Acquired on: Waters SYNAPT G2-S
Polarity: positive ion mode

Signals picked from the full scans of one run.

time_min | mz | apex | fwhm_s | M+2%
5.58 | 120.0812 | 4.5e2 | 28 | -
5.58 | 209.1636 | 4.3e2 | 25 | -
5.58 | 263.1385 | 3.7e2 | 37 | -
5.58 | 176.1064 | 3.5e2 | 20 | -
5.58 | 413.2653 | 3.5e2 | 28 | -
5.58 | 575.5010 | 3.0e2 | 33 | -
5.58 | 174.0906 | 2.9e2 | 25 | -
5.58 | 252.1681 | 2.9e2 | 40 | -
5.66 | 779.1455 | 1.2e3 | 72 | 77
5.66 | 571.2805 | 1.1e3 | 40 | -
5.66 | 226.1429 | 8.6e2 | 85 | -
5.66 | 124.0871 | 8.3e2 | 85 | -
5.66 | 194.1181 | 7.0e2 | 94 | -
5.66 | 251.0465 | 4.7e2 | 117 | -
5.66 | 305.1834 | 3.9e2 | 37 | -
5.66 | 261.1963 | 3.4e2 | 24 | -
5.66 | 337.2680 | 3.3e2 | 25 | -
5.72 | 127.0869 | 1.0e3 | 32 | -
5.72 | 322.2123 | 8.8e2 | 65 | -
5.72 | 725.2188 | 8.7e2 | 42 | -
5.72 | 585.3259 | 6.6e2 | 49 | -
5.72 | 429.2344 | 6.4e2 | 32 | -
5.72 | 142.0347 | 6.0e2 | 42 | -
5.72 | 280.1909 | 5.2e2 | 134 | -
5.72 | 520.3301 | 5.2e2 | 57 | -
5.72 | 187.1470 | 3.7e2 | 57 | -
5.72 | 242.2840 | 3.6e2 | 62 | -
5.72 | 163.0753 | 3.2e2 | 77 | -
5.80 | 211.0606 | 1.4e3 | 15 | -
5.80 | 661.2705 | 1.3e3 | 49 | -
5.80 | 409.1828 | 8.9e2 | 72 | -
5.80 | 298.0912 | 8.9e2 | 15 | -
5.80 | 223.0685 | 8.5e2 | 28 | -
5.80 | 227.1814 | 8.0e2 | 65 | -
5.80 | 209.0489 | 7.1e2 | 17 | -
5.80 | 707.1241 | 6.6e2 | 57 | -
5.80 | 239.1786 | 5.8e2 | 32 | -
5.80 | 168.0444 | 5.3e2 | 15 | -
5.80 | 347.1817 | 4.8e2 | 52 | -
5.80 | 210.1564 | 4.8e2 | 40 | -
5.80 | 289.1400 | 4.5e2 | 49 | -
5.80 | 237.2321 | 4.0e2 | 65 | -
5.80 | 245.1535 | 3.9e2 | 33 | -
5.80 | 157.1013 | 3.8e2 | 32 | -
5.80 | 199.1804 | 3.5e2 | 65 | -
5.80 | 128.0621 | 3.1e2 | 28 | -
5.80 | 834.5951 | 2.4e2 | 20 | -
5.86 | 342.3071 | 1.2e3 | 32 | -
5.86 | 725.2302 | 9.6e2 | 57 | -
5.86 | 677.2446 | 8.9e2 | 33 | -
5.86 | 213.1634 | 7.6e2 | 24 | -
5.86 | 727.2252 | 5.5e2 | 57 | -
5.86 | 237.1601 | 5.3e2 | 28 | -
5.86 | 170.1304 | 4.7e2 | 28 | -
5.86 | 152.1072 | 4.6e2 | 179 | -
5.86 | 259.1681 | 4.5e2 | 52 | -
5.86 | 214.2544 | 4.0e2 | 45 | -
5.86 | 608.3839 | 4.0e2 | 28 | -
5.86 | 487.5015 | 3.7e2 | 28 | -
5.86 | 266.1963 | 3.6e2 | 40 | -
5.86 | 693.1752 | 3.3e2 | 32 | -
5.86 | 337.1339 | 3.1e2 | 37 | -
5.86 | 808.5759 | 2.9e2 | 49 | -
5.92 | 258.2790 | 1.4e3 | 74 | -
5.92 | 182.1904 | 1.3e3 | 74 | -
5.92 | 233.0784 | 1.1e3 | 81 | -
5.92 | 277.1044 | 1.0e3 | 77 | -
5.92 | 266.1388 | 7.6e2 | 17 | -
5.92 | 611.2508 | 6.4e2 | 45 | -
5.92 | 707.1335 | 6.2e2 | 45 | -
5.92 | 177.1125 | 5.9e2 | 97 | -
5.92 | 563.2903 | 4.8e2 | 40 | -
5.92 | 340.2929 | 4.5e2 | 49 | -
5.92 | 363.3089 | 4.5e2 | 65 | -
5.92 | 195.1567 | 4.2e2 | 65 | -
5.92 | 223.2171 | 4.1e2 | 28 | -
5.92 | 239.1478 | 3.7e2 | 65 | -
5.92 | 327.0750 | 3.7e2 | 49 | -
5.92 | 210.1855 | 3.6e2 | 62 | -
5.92 | 335.1112 | 2.9e2 | 42 | -
6.00 | 124.0246 | 1.4e3 | 69 | -
6.00 | 365.1564 | 1.1e3 | 64 | -
6.00 | 592.2630 | 7.5e2 | 17 | -
6.00 | 179.0357 | 7.0e2 | 25 | -
6.00 | 614.3082 | 6.3e2 | 45 | -
6.00 | 237.1956 | 6.0e2 | 60 | -
6.00 | 348.3248 | 6.0e2 | 77 | -
6.00 | 160.9016 | 5.2e2 | 15 | -
6.00 | 624.3116 | 4.7e2 | 57 | -
6.00 | 538.2819 | 4.1e2 | 72 | -
6.00 | 187.1264 | 3.4e2 | 40 | -
6.00 | 311.2035 | 3.2e2 | 117 | -
6.05 | 178.1436 | 1.3e3 | 69 | -
6.05 | 321.1307 | 1.1e3 | 65 | -
6.05 | 585.2859 | 8.8e2 | 53 | -
6.05 | 568.2621 | 8.5e2 | 20 | -
6.05 | 231.0856 | 8.4e2 | 25 | -
6.05 | 319.0620 | 7.8e2 | 28 | -
6.05 | 129.0552 | 7.0e2 | 28 | -
6.05 | 176.8753 | 6.9e2 | 17 | -
6.05 | 637.2728 | 6.7e2 | 40 | -
6.05 | 544.2673 | 5.5e2 | 40 | -
6.05 | 176.1286 | 5.1e2 | 20 | -
6.05 | 140.0019 | 5.0e2 | 62 | -
6.05 | 351.0988 | 4.8e2 | 45 | -
6.05 | 497.2341 | 4.7e2 | 133 | -
6.05 | 375.2154 | 4.1e2 | 45 | -
6.05 | 662.2764 | 3.6e2 | 25 | -
6.05 | 483.2195 | 3.5e2 | 25 | -
6.05 | 149.0964 | 3.5e2 | 53 | -
6.05 | 265.1108 | 2.8e2 | 28 | -
6.13 | 705.1281 | 1.0e3 | 64 | -
6.13 | 359.2576 | 1.0e3 | 12 | -
6.13 | 116.0708 | 9.7e2 | 60 | -
6.13 | 244.1539 | 9.3e2 | 20 | -
6.13 | 287.2365 | 7.9e2 | 21 | -
6.13 | 611.2584 | 7.2e2 | 49 | -
6.13 | 317.0629 | 7.1e2 | 40 | -
6.13 | 155.0102 | 6.9e2 | 60 | -
6.13 | 224.1276 | 6.5e2 | 102 | -
6.13 | 726.2306 | 6.1e2 | 65 | -
6.13 | 605.3095 | 5.9e2 | 28 | -
6.13 | 139.1232 | 5.1e2 | 117 | -
6.13 | 341.2461 | 4.8e2 | 17 | -
6.13 | 335.0705 | 4.5e2 | 32 | -
6.13 | 171.1162 | 4.4e2 | 52 | -
6.13 | 379.1933 | 2.7e2 | 49 | -
6.19 | 508.3018 | 1.0e3 | 17 | -
6.19 | 343.2957 | 9.9e2 | 33 | -
6.19 | 731.3451 | 8.6e2 | 15 | -
6.19 | 564.2659 | 8.1e2 | 28 | -
6.19 | 706.1302 | 7.7e2 | 69 | -
6.19 | 106.0498 | 6.3e2 | 42 | -
6.19 | 127.0322 | 5.6e2 | 52 | -
6.19 | 137.1097 | 5.4e2 | 24 | -
6.19 | 324.3246 | 4.9e2 | 24 | -
6.19 | 629.3106 | 4.7e2 | 44 | -
6.19 | 524.2977 | 4.5e2 | 28 | -
6.19 | 188.1287 | 4.1e2 | 28 | -
6.27 | 137.3293 | 1.1e3 | 20 | -
6.27 | 687.3164 | 8.4e2 | 25 | -
6.27 | 268.1476 | 7.4e2 | 24 | -
6.27 | 453.2077 | 6.0e2 | 70 | -
6.27 | 312.1381 | 5.3e2 | 24 | -
6.27 | 137.3010 | 5.3e2 | 25 | -
6.33 | 599.2647 | 1.4e3 | 28 | -
6.33 | 578.3355 | 1.3e3 | 20 | -
6.33 | 563.2955 | 1.2e3 | 15 | -
6.33 | 235.0140 | 1.0e3 | 24 | -
6.33 | 304.1318 | 1.0e3 | 20 | -
6.33 | 171.1491 | 9.4e2 | 105 | -
6.33 | 534.3057 | 9.3e2 | 24 | -
6.33 | 135.0668 | 8.3e2 | 17 | -
6.33 | 219.0365 | 8.3e2 | 24 | -
6.33 | 136.0138 | 6.8e2 | 17 | -
6.33 | 754.4391 | 6.4e2 | 20 | -
6.33 | 819.3932 | 5.8e2 | 32 | -
6.33 | 296.2949 | 4.1e2 | 24 | -
6.39 | 118.1230 | 1.5e3 | 15 | -
6.39 | 555.2378 | 1.4e3 | 20 | -
6.39 | 511.2135 | 1.3e3 | 15 | -
6.39 | 622.3613 | 1.2e3 | 24 | -
6.39 | 490.2828 | 1.0e3 | 20 | -
6.39 | 252.1287 | 1.0e3 | 20 | -
6.39 | 612.1876 | 9.3e2 | 20 | -
6.39 | 412.2837 | 9.2e2 | 20 | -
6.39 | 633.3529 | 7.2e2 | 20 | -
6.39 | 710.4133 | 7.0e2 | 20 | -
6.39 | 759.5703 | 4.5e2 | 77 | -
6.39 | 798.4726 | 3.7e2 | 33 | -
6.39 | 415.0420 | 3.5e2 | 40 | -
6.39 | 129.1028 | 3.4e2 | 24 | -
6.47 | 806.5704 | 1.2e3 | 40 | 30
6.47 | 667.3131 | 1.1e3 | 28 | -
6.47 | 313.0516 | 1.1e3 | 28 | -
6.47 | 354.1849 | 1.0e3 | 20 | -
6.47 | 430.2953 | 9.6e2 | 25 | -
6.47 | 398.1733 | 9.3e2 | 17 | -
6.47 | 283.1214 | 9.2e2 | 40 | -
6.47 | 323.1958 | 8.5e2 | 20 | -
6.47 | 619.0875 | 8.3e2 | 15 | -
6.47 | 787.6050 | 4.9e2 | 40 | -
6.47 | 837.2440 | 4.8e2 | 44 | -
6.47 | 221.0853 | 4.1e2 | 45 | -
6.47 | 551.6341 | 3.3e2 | 40 | -
6.53 | 683.2860 | 1.3e3 | 25 | -
6.53 | 379.1343 | 1.3e3 | 21 | -
6.53 | 126.0242 | 1.2e3 | 24 | -
6.53 | 226.0239 | 1.1e3 | 12 | -
6.53 | 446.2580 | 8.9e2 | 25 | -
6.53 | 323.1056 | 8.1e2 | 12 | -
6.53 | 385.1763 | 7.0e2 | 20 | -
6.53 | 429.2395 | 6.9e2 | 97 | -
6.53 | 524.3648 | 6.6e2 | 20 | -
6.53 | 806.5591 | 6.3e2 | 40 | -
6.53 | 578.2766 | 5.9e2 | 25 | -
6.53 | 399.2490 | 4.4e2 | 35 | -
6.53 | 503.1067 | 4.3e2 | 48 | -
6.53 | 204.1128 | 4.2e2 | 37 | -
6.53 | 111.0918 | 3.9e2 | 25 | -
6.53 | 164.0814 | 3.8e2 | 33 | -
6.61 | 112.0507 | 1.2e3 | 20 | -
6.61 | 335.1087 | 1.1e3 | 17 | -
6.61 | 669.3301 | 1.1e3 | 17 | -
6.61 | 266.0756 | 8.9e2 | 28 | -
6.61 | 643.3196 | 5.1e2 | 28 | -
6.61 | 518.3147 | 4.0e2 | 40 | -
6.61 | 696.4369 | 3.8e2 | 37 | -
6.61 | 564.3572 | 3.2e2 | 97 | -
6.67 | 261.1269 | 1.3e3 | 20 | -
6.67 | 140.1073 | 1.3e3 | 15 | -
6.67 | 179.0267 | 9.0e2 | 17 | -
6.67 | 480.2770 | 8.1e2 | 20 | -
6.67 | 261.2168 | 7.3e2 | 20 | -
6.67 | 106.1112 | 7.0e2 | 28 | -
6.75 | 132.0811 | 1.4e3 | 15 | -
6.75 | 143.0728 | 1.4e3 | 15 | -
6.75 | 142.0650 | 1.2e3 | 15 | -
6.75 | 333.0665 | 1.0e3 | 24 | -
6.75 | 659.2876 | 9.6e2 | 25 | -
6.75 | 115.0545 | 7.2e2 | 20 | -
6.75 | 142.0868 | 6.4e2 | 15 | -
6.75 | 117.0575 | 6.2e2 | 24 | -
6.75 | 317.0927 | 5.1e2 | 15 | -
6.75 | 371.2264 | 4.7e2 | 40 | -
6.75 | 330.2034 | 3.2e2 | 15 | -
6.80 | 317.1094 | 1.4e3 | 12 | -
6.80 | 332.2050 | 1.3e3 | 20 | -
6.80 | 265.0353 | 1.3e3 | 20 | -
6.80 | 782.5643 | 1.1e3 | 17 | -
6.80 | 520.3337 | 9.3e2 | 52 | -
6.80 | 252.1703 | 7.9e2 | 17 | -
6.80 | 415.2532 | 4.5e2 | 33 | -
6.80 | 537.1616 | 4.3e2 | 28 | -
6.80 | 439.1932 | 4.3e2 | 68 | -
6.80 | 832.5814 | 4.2e2 | 33 | -
6.80 | 184.0900 | 3.5e2 | 40 | -
6.80 | 848.7652 | 2.7e2 | 52 | -
6.86 | 192.0395 | 1.4e3 | 16 | -
6.86 | 112.8959 | 1.2e3 | 20 | -
6.86 | 249.0594 | 1.1e3 | 12 | -
6.86 | 152.0280 | 1.1e3 | 12 | -
6.86 | 758.5603 | 1.1e3 | 77 | -
6.86 | 323.1264 | 8.8e2 | 12 | -
6.86 | 454.2144 | 7.2e2 | 12 | -
6.86 | 759.5742 | 6.9e2 | 28 | -
6.86 | 339.1008 | 5.3e2 | 12 | -
6.86 | 294.2037 | 5.1e2 | 25 | -
6.86 | 520.3415 | 3.1e2 | 36 | -
6.94 | 126.0549 | 1.4e3 | 13 | -
6.94 | 144.0655 | 1.3e3 | 16 | -
6.94 | 514.3318 | 1.3e3 | 16 | -
6.94 | 186.0763 | 1.1e3 | 16 | -
6.94 | 639.3398 | 1.1e3 | 20 | -
6.94 | 226.0676 | 7.5e2 | 13 | -
6.94 | 168.0659 | 6.8e2 | 23 | -
7.00 | 176.8751 | 1.2e3 | 28 | -
7.00 | 347.1817 | 2.6e2 | 28 | -
7.08 | 453.2125 | 5.2e2 | 32 | -
7.08 | 541.2584 | 2.8e2 | 36 | -
7.08 | 585.2866 | 2.2e2 | 48 | -
7.08 | 652.4086 | 1.7e2 | 31 | -
7.14 | 221.1861 | 1.0e3 | 12 | -
7.14 | 118.3057 | 6.4e2 | 36 | -
7.22 | 212.9783 | 1.2e3 | 16 | -
7.22 | 183.0613 | 1.0e3 | 20 | -
7.22 | 118.2227 | 6.8e2 | 20 | -
7.22 | 118.2477 | 4.8e2 | 28 | -
7.22 | 159.0649 | 4.1e2 | 16 | -
7.22 | 197.0046 | 4.0e2 | 16 | -
7.22 | 118.3196 | 3.9e2 | 28 | -
7.22 | 343.0192 | 3.8e2 | 16 | -
7.22 | 305.1571 | 2.7e2 | 48 | -
7.27 | 360.0108 | 1.3e3 | 12 | -
7.27 | 184.0968 | 1.2e3 | 12 | -
7.27 | 118.3123 | 9.7e2 | 25 | -
7.27 | 174.0386 | 6.2e2 | 12 | -
7.27 | 409.1785 | 5.2e2 | 108 | -
7.27 | 118.3511 | 4.5e2 | 28 | -
7.27 | 114.0511 | 4.4e2 | 20 | -
7.27 | 118.3448 | 4.0e2 | 16 | -
7.27 | 347.3264 | 3.8e2 | 28 | -
7.27 | 179.0035 | 3.0e2 | 31 | -
7.27 | 395.1658 | 3.0e2 | 31 | -
7.27 | 462.2697 | 2.3e2 | 20 | -
7.33 | 344.0350 | 1.0e3 | 15 | -
7.33 | 118.1315 | 8.3e2 | 15 | -
7.33 | 118.3322 | 7.0e2 | 20 | -
7.33 | 118.2923 | 6.3e2 | 28 | -
7.33 | 118.1833 | 5.7e2 | 33 | -
7.33 | 118.2736 | 5.5e2 | 25 | -
7.33 | 118.2105 | 5.1e2 | 28 | -
7.33 | 200.1274 | 4.6e2 | 20 | -
7.33 | 230.9500 | 4.2e2 | 23 | -
7.33 | 355.2636 | 3.8e2 | 31 | -
7.33 | 118.1695 | 3.2e2 | 25 | -
7.33 | 185.0464 | 2.8e2 | 16 | -
7.41 | 150.0581 | 8.7e2 | 28 | -
7.41 | 118.3604 | 7.6e2 | 12 | -
7.41 | 260.1490 | 6.0e2 | 16 | -
7.41 | 118.2682 | 4.5e2 | 33 | -
7.41 | 334.3336 | 3.9e2 | 23 | -
7.41 | 102.0550 | 3.6e2 | 23 | -
7.41 | 266.1956 | 2.6e2 | 51 | -
7.41 | 118.1549 | 2.5e2 | 36 | -
7.47 | 176.8751 | 1.3e3 | 16 | -
7.47 | 240.1087 | 1.1e3 | 16 | -
7.47 | 160.9014 | 1.0e3 | 28 | -
7.47 | 194.0227 | 6.5e2 | 16 | -
7.47 | 278.0640 | 5.6e2 | 16 | -
7.47 | 104.0529 | 5.4e2 | 16 | -
7.47 | 453.2070 | 5.0e2 | 40 | -
7.47 | 779.1519 | 4.8e2 | 36 | -
7.47 | 118.2977 | 4.6e2 | 48 | -
7.47 | 118.1773 | 4.5e2 | 23 | -
7.47 | 725.2246 | 4.2e2 | 33 | -
7.47 | 118.1388 | 4.1e2 | 31 | -
7.47 | 321.1273 | 4.1e2 | 40 | -
7.47 | 611.1727 | 4.0e2 | 28 | -
7.47 | 142.0342 | 3.6e2 | 56 | -
7.47 | 191.0537 | 3.1e2 | 23 | -
7.47 | 375.3555 | 2.7e2 | 31 | -
7.47 | 118.2179 | 1.9e2 | 36 | -
7.55 | 762.2132 | 9.2e2 | 16 | -
7.55 | 458.4717 | 7.4e2 | 40 | -
7.55 | 285.3334 | 3.6e2 | 68 | -
7.60 | 116.9682 | 1.1e3 | 23 | -
7.60 | 612.1757 | 7.7e2 | 40 | -
7.60 | 334.3368 | 7.5e2 | 48 | -
7.60 | 261.1305 | 5.0e2 | 48 | -
7.60 | 280.0965 | 3.4e2 | 64 | -
7.60 | 415.2543 | 3.2e2 | 33 | -
7.68 | 238.0933 | 1.2e3 | 25 | -
7.68 | 433.2462 | 1.0e3 | 12 | -
7.68 | 220.0830 | 9.9e2 | 28 | -
7.68 | 802.2333 | 9.4e2 | 33 | -
7.68 | 222.1699 | 8.2e2 | 28 | -
7.68 | 284.1053 | 8.1e2 | 15 | -
7.68 | 326.3765 | 7.9e2 | 52 | -
7.68 | 327.1997 | 7.0e2 | 33 | -
7.68 | 726.2268 | 5.3e2 | 25 | -
7.68 | 209.1653 | 4.3e2 | 45 | -
7.68 | 185.0407 | 3.7e2 | 35 | -
7.68 | 260.0737 | 3.5e2 | 25 | -
7.68 | 219.1859 | 3.1e2 | 33 | -
7.74 | 283.1217 | 1.3e3 | 32 | -
7.74 | 134.1173 | 9.7e2 | 23 | -
7.74 | 458.4684 | 8.7e2 | 28 | -
7.74 | 179.0349 | 6.0e2 | 20 | -
7.74 | 276.0481 | 5.4e2 | 16 | -
7.74 | 348.3250 | 4.9e2 | 68 | -
7.74 | 821.8675 | 4.8e2 | 25 | -
7.74 | 202.1176 | 3.8e2 | 16 | -
7.74 | 497.9208 | 3.6e2 | 28 | -
7.74 | 745.9506 | 3.2e2 | 23 | -
7.74 | 174.0902 | 2.8e2 | 56 | -
7.74 | 556.4396 | 2.7e2 | 33 | -
7.80 | 216.1701 | 9.6e2 | 15 | -
7.80 | 721.5051 | 7.1e2 | 48 | -
7.80 | 642.9164 | 5.6e2 | 23 | -
7.80 | 180.1017 | 5.5e2 | 15 | -
7.80 | 195.1223 | 5.0e2 | 20 | -
7.80 | 125.0708 | 4.8e2 | 61 | -
7.80 | 527.8726 | 4.0e2 | 28 | -
7.80 | 195.1840 | 3.9e2 | 28 | -
7.80 | 823.8639 | 3.4e2 | 20 | -
7.80 | 368.4219 | 3.2e2 | 28 | -
7.80 | 644.9137 | 3.2e2 | 15 | -
7.80 | 120.9820 | 3.1e2 | 20 | -
7.88 | 511.8982 | 1.2e3 | 33 | -
7.88 | 217.1050 | 1.2e3 | 56 | -
7.88 | 240.2687 | 1.1e3 | 73 | -
7.88 | 674.8685 | 7.9e2 | 23 | -
7.88 | 762.2042 | 7.3e2 | 15 | -
7.88 | 477.2975 | 3.4e2 | 36 | -
7.88 | 175.1325 | 2.2e2 | 23 | -
7.93 | 366.9013 | 1.4e3 | 28 | -
7.93 | 203.9313 | 1.1e3 | 40 | -
7.93 | 658.8943 | 9.8e2 | 28 | -
7.93 | 170.0929 | 8.1e2 | 25 | -
7.93 | 124.0871 | 8.0e2 | 36 | -
7.93 | 350.9274 | 7.7e2 | 40 | -
7.93 | 187.9571 | 4.3e2 | 28 | -
7.93 | 316.9814 | 4.3e2 | 48 | -
7.93 | 780.1476 | 3.7e2 | 41 | -
7.93 | 237.1944 | 3.4e2 | 33 | -
7.93 | 219.1708 | 2.9e2 | 16 | -
8.01 | 620.9310 | 1.1e3 | 28 | -
8.01 | 636.9018 | 9.9e2 | 23 | -
8.01 | 457.9551 | 5.5e2 | 35 | -
8.01 | 475.9330 | 5.2e2 | 40 | -
8.01 | 214.2521 | 4.0e2 | 53 | -
8.01 | 342.0176 | 3.4e2 | 89 | -
8.01 | 622.9267 | 3.4e2 | 23 | -
8.01 | 652.8791 | 2.9e2 | 20 | -
8.07 | 686.0091 | 1.4e3 | 17 | -
8.07 | 310.9633 | 1.3e3 | 32 | -
8.07 | 209.0957 | 1.2e3 | 25 | -
8.07 | 265.0707 | 1.1e3 | 17 | -
8.07 | 345.0425 | 1.1e3 | 15 | -
